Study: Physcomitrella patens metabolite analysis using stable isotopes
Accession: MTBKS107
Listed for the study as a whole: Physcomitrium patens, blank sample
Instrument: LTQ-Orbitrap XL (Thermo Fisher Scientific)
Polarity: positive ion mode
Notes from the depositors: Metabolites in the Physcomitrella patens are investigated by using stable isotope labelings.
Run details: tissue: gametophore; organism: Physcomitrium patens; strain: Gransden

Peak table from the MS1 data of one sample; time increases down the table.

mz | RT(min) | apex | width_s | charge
621.256 | 22.12 | 7.5e6 | 11 | 1
391.160 | 22.12 | 6.3e6 | 9 | 1
426.197 | 22.12 | 3.7e6 | 11 | 1
409.171 | 22.12 | 1.8e6 | 15 | 1
373.149 | 22.15 | 2.4e6 | 9 | 1
817.334 | 22.15 | 2.3e6 | 9 | 1
803.355 | 22.18 | 2.8e6 | 10 | 1
147.138 | 22.18 | 2.0e6 | 8 | 1
367.214 | 22.18 | 1.9e6 | 10 | 1
651.266 | 22.21 | 1.4e6 | 17 | 1
655.254 | 22.21 | 1.3e6 | 19 | 1
428.213 | 22.25 | 2.4e6 | 12 | -
147.138 | 22.28 | 1.7e6 | 12 | 1
323.211 | 22.31 | 9.5e6 | 8 | 1
322.214 | 22.31 | 2.9e6 | 8 | 1
321.217 | 22.31 | 2.0e6 | 8 | 1
789.375 | 22.37 | 4.4e7 | 9 | 1
1183.560 | 22.37 | 4.1e6 | 9 | 1
395.191 | 22.40 | 4.1e7 | 19 | 1
377.180 | 22.40 | 3.4e7 | 13 | 1
412.218 | 22.40 | 8.7e6 | 13 | -
806.402 | 22.40 | 6.0e6 | 11 | 1
359.170 | 22.40 | 3.6e6 | 13 | 1
413.216 | 22.40 | 2.3e6 | 13 | 1
231.050 | 22.40 | 1.8e6 | 13 | 1
440.249 | 22.40 | 1.6e6 | 13 | 1
323.211 | 22.64 | 5.1e6 | 8 | 1
393.176 | 22.64 | 3.3e6 | 10 | 1
322.214 | 22.64 | 1.2e6 | 8 | 1
321.217 | 22.64 | 1.2e6 | 8 | 1
410.202 | 22.64 | 1.1e6 | 10 | 1
395.191 | 22.70 | 3.1e7 | 12 | 1
789.375 | 22.70 | 5.0e6 | 8 | 1
231.050 | 22.70 | 1.4e6 | 12 | 1
806.402 | 22.70 | 1.2e6 | 8 | 1
249.061 | 22.70 | 1.1e6 | 10 | 1
181.122 | 22.77 | 2.3e6 | 8 | 1
367.160 | 22.87 | 1.2e6 | 10 | 1
235.094 | 22.90 | 2.3e7 | 11 | 1
291.157 | 22.90 | 1.7e7 | 11 | 1
393.175 | 22.96 | 3.4e7 | 8 | 1
410.202 | 22.96 | 1.1e7 | 10 | -
785.344 | 22.96 | 4.4e6 | 8 | 1
411.200 | 22.96 | 2.9e6 | 10 | 1
438.234 | 22.96 | 2.9e6 | 8 | 1
802.371 | 22.96 | 1.9e6 | 8 | 1
375.165 | 22.96 | 1.8e6 | 9 | 1
145.122 | 23.01 | 1.7e6 | 6 | 1
363.219 | 23.03 | 5.0e7 | 8 | 1
360.228 | 23.03 | 1.2e7 | 8 | -
361.226 | 23.03 | 1.1e7 | 8 | -
362.223 | 23.03 | 1.1e7 | 8 | -
655.254 | 23.09 | 3.4e6 | 9 | 1
651.266 | 23.11 | 5.2e6 | 8 | 1
379.214 | 23.16 | 5.0e6 | 8 | 1
438.233 | 23.16 | 1.9e6 | 8 | 1
393.175 | 23.19 | 3.0e7 | 10 | 1
785.344 | 23.19 | 5.0e6 | 7 | 1
802.371 | 23.19 | 1.8e6 | 8 | 1
375.165 | 23.19 | 1.2e6 | 10 | 1
184.189 | 23.22 | 4.8e6 | 5 | 1
767.333 | 23.25 | 2.0e6 | 9 | 1
401.341 | 23.25 | 1.5e6 | 9 | 1
183.186 | 23.28 | 5.5e7 | 10 | 1
184.189 | 23.28 | 6.3e6 | 7 | 1
395.191 | 23.33 | 1.1e7 | 9 | 1
377.181 | 23.33 | 3.5e6 | 11 | 1
1126.430 | 23.36 | 4.0e6 | 11 | 1
1126.230 | 23.36 | 3.9e6 | 11 | 1
1126.030 | 23.36 | 3.9e6 | 11 | 1
1125.830 | 23.36 | 3.4e6 | 11 | 1
1125.630 | 23.36 | 2.7e6 | 11 | 1
1125.431 | 23.36 | 1.8e6 | 11 | -
415.160 | 23.40 | 1.5e6 | 9 | 1
625.244 | 23.40 | 1.1e6 | 9 | 1
639.259 | 23.48 | 5.4e7 | 7 | 1
638.263 | 23.48 | 1.1e7 | 7 | -
320.133 | 23.48 | 1.8e6 | 9 | 2
635.271 | 23.50 | 4.1e7 | 7 | 1
318.139 | 23.50 | 1.6e6 | 9 | 2
655.254 | 23.55 | 7.8e6 | 9 | 1
654.257 | 23.55 | 1.9e6 | 11 | -
182.190 | 23.58 | 5.1e7 | 9 | 1
651.266 | 23.58 | 1.1e7 | 9 | 1
183.194 | 23.58 | 6.5e6 | 9 | 1
399.350 | 23.58 | 1.4e6 | 8 | 1
437.187 | 23.60 | 1.4e6 | 6 | 1
207.138 | 23.65 | 1.3e6 | 5 | -
473.202 | 23.74 | 8.9e6 | 10 | 1
207.138 | 23.74 | 5.8e6 | 8 | 1
490.229 | 23.74 | 5.1e6 | 10 | 1
225.149 | 23.74 | 2.5e6 | 10 | 1
172.133 | 23.77 | 4.9e6 | 8 | 1
1111.455 | 23.77 | 1.8e6 | 10 | 1
639.259 | 23.79 | 4.3e7 | 31 | 1
635.271 | 23.79 | 2.7e7 | 22 | 1
638.263 | 23.79 | 7.9e6 | 27 | -
409.207 | 23.79 | 1.8e6 | 27 | 1
430.244 | 23.79 | 1.2e6 | 8 | 1
391.196 | 23.82 | 1.7e6 | 11 | 1
388.160 | 24.15 | 4.6e6 | 6 | 1
655.254 | 24.20 | 1.4e6 | 25 | 1
651.266 | 24.20 | 1.4e6 | 26 | 1
1126.030 | 24.28 | 2.2e6 | 12 | 1
1125.830 | 24.28 | 1.7e6 | 12 | 1
1126.230 | 24.31 | 2.1e6 | 12 | 1
1126.430 | 24.31 | 1.7e6 | 10 | 1
1125.631 | 24.31 | 1.4e6 | 12 | 1
453.178 | 24.43 | 1.8e7 | 10 | 1
452.182 | 24.43 | 2.0e6 | 10 | -
451.184 | 24.43 | 1.8e6 | 10 | -
905.349 | 24.43 | 1.5e6 | 7 | 1
461.238 | 24.56 | 1.9e6 | 8 | 1
635.271 | 24.64 | 2.2e7 | 29 | 1
320.133 | 24.72 | 1.8e6 | 19 | 2
571.087 | 24.72 | 1.2e6 | 9 | 1
429.225 | 24.82 | 1.4e6 | 9 | 1
311.102 | 24.87 | 1.6e6 | 9 | 1
656.286 | 24.87 | 1.1e6 | 20 | 1
1273.525 | 24.90 | 1.2e6 | 18 | 1
639.259 | 24.92 | 5.1e7 | 29 | 1
638.263 | 24.92 | 8.4e6 | 29 | -
637.277 | 24.92 | 1.5e6 | 28 | -
1277.513 | 24.92 | 1.5e6 | 18 | 1
637.267 | 24.92 | 1.4e6 | 29 | -
737.309 | 25.22 | 1.6e6 | 10 | 1
457.207 | 25.39 | 1.1e7 | 16 | 1
557.259 | 25.39 | 1.7e6 | 10 | 1
191.143 | 25.46 | 3.6e6 | 8 | 1
474.234 | 25.46 | 2.0e6 | 14 | 1
439.196 | 25.46 | 1.5e6 | 12 | 1
539.249 | 25.59 | 1.2e6 | 12 | 1
409.207 | 25.69 | 1.5e7 | 10 | 1
353.144 | 25.69 | 1.1e7 | 10 | 1
426.233 | 25.69 | 4.7e6 | 10 | 1
335.134 | 25.69 | 2.6e6 | 10 | 1
651.266 | 25.72 | 2.0e6 | 10 | 1
655.254 | 25.72 | 1.5e6 | 10 | 1
459.223 | 25.86 | 3.4e6 | 9 | 1
441.212 | 25.86 | 1.7e6 | 9 | 1
476.249 | 25.86 | 1.7e6 | 9 | 1
539.249 | 26.12 | 3.6e6 | 11 | 1
163.133 | 26.39 | 1.4e6 | 11 | 1
539.249 | 26.43 | 3.1e6 | 9 | 1
655.254 | 26.48 | 1.6e6 | 9 | 1
541.264 | 26.48 | 1.5e6 | 9 | 1
651.266 | 26.48 | 1.4e6 | 9 | 1
557.259 | 26.51 | 1.4e6 | 9 | 1
627.260 | 26.68 | 4.0e6 | 11 | 1
623.271 | 26.68 | 3.4e6 | 11 | 1
197.117 | 26.79 | 1.3e6 | 10 | 1
635.271 | 26.88 | 2.3e6 | 62 | 1
639.260 | 26.91 | 3.1e6 | 54 | 1
207.159 | 27.13 | 3.3e6 | 10 | 1
224.186 | 27.13 | 1.5e6 | 10 | 1
252.217 | 27.13 | 1.4e6 | 12 | 1
442.228 | 28.51 | 2.4e7 | 14 | 1
866.423 | 28.51 | 3.8e6 | 10 | 1
333.118 | 28.51 | 1.5e6 | 10 | 1
335.134 | 28.51 | 1.2e6 | 10 | 1
849.396 | 28.54 | 1.1e7 | 10 | 1
351.129 | 28.54 | 5.8e6 | 10 | 1
369.139 | 28.54 | 5.0e6 | 10 | 1
249.060 | 28.54 | 4.8e6 | 10 | 1
443.226 | 28.54 | 3.5e6 | 12 | 1
425.202 | 28.54 | 3.3e6 | 10 | 1
673.255 | 28.54 | 2.4e6 | 10 | 1
317.123 | 28.54 | 2.1e6 | 10 | 1
247.045 | 28.54 | 1.9e6 | 10 | 1
231.050 | 28.54 | 1.7e6 | 12 | 1
470.260 | 28.54 | 1.6e6 | 10 | 1
177.149 | 28.54 | 1.6e6 | 12 | 1
1273.592 | 28.54 | 1.6e6 | 8 | 1
201.039 | 28.54 | 1.3e6 | 10 | 1
866.423 | 28.87 | 1.5e6 | 9 | 1
177.149 | 28.87 | 1.4e6 | 9 | 1
539.249 | 29.01 | 8.0e6 | 10 | 1
271.242 | 29.08 | 2.5e6 | 10 | 1
171.149 | 29.34 | 1.5e6 | 6 | -
171.149 | 29.45 | 4.5e6 | 13 | 1
264.232 | 29.66 | 1.3e6 | 10 | 1
539.249 | 29.70 | 4.2e6 | 10 | 1
271.242 | 30.04 | 3.3e6 | 11 | 1
571.087 | 30.10 | 5.0e6 | 11 | 1
335.183 | 30.23 | 3.5e6 | 9 | 1
623.265 | 30.23 | 2.0e6 | 17 | 1
619.276 | 30.23 | 1.4e6 | 20 | 1
189.091 | 30.23 | 1.2e6 | 5 | 1
207.102 | 30.26 | 1.5e6 | 11 | 1
571.087 | 30.58 | 3.3e6 | 15 | 1
573.103 | 30.75 | 2.0e6 | 20 | 1
244.191 | 31.61 | 2.3e6 | 13 | 1
287.237 | 31.98 | 1.1e6 | 14 | 1
228.268 | 34.50 | 3.9e6 | 10 | 1
187.126 | 34.86 | 3.4e6 | 14 | 1
319.297 | 34.98 | 2.7e6 | 10 | 1
228.196 | 35.59 | 4.0e6 | 21 | 1
199.180 | 35.63 | 5.1e6 | 7 | 1
199.133 | 35.86 | 1.3e6 | 7 | 1
199.133 | 35.94 | 1.7e6 | 9 | 1
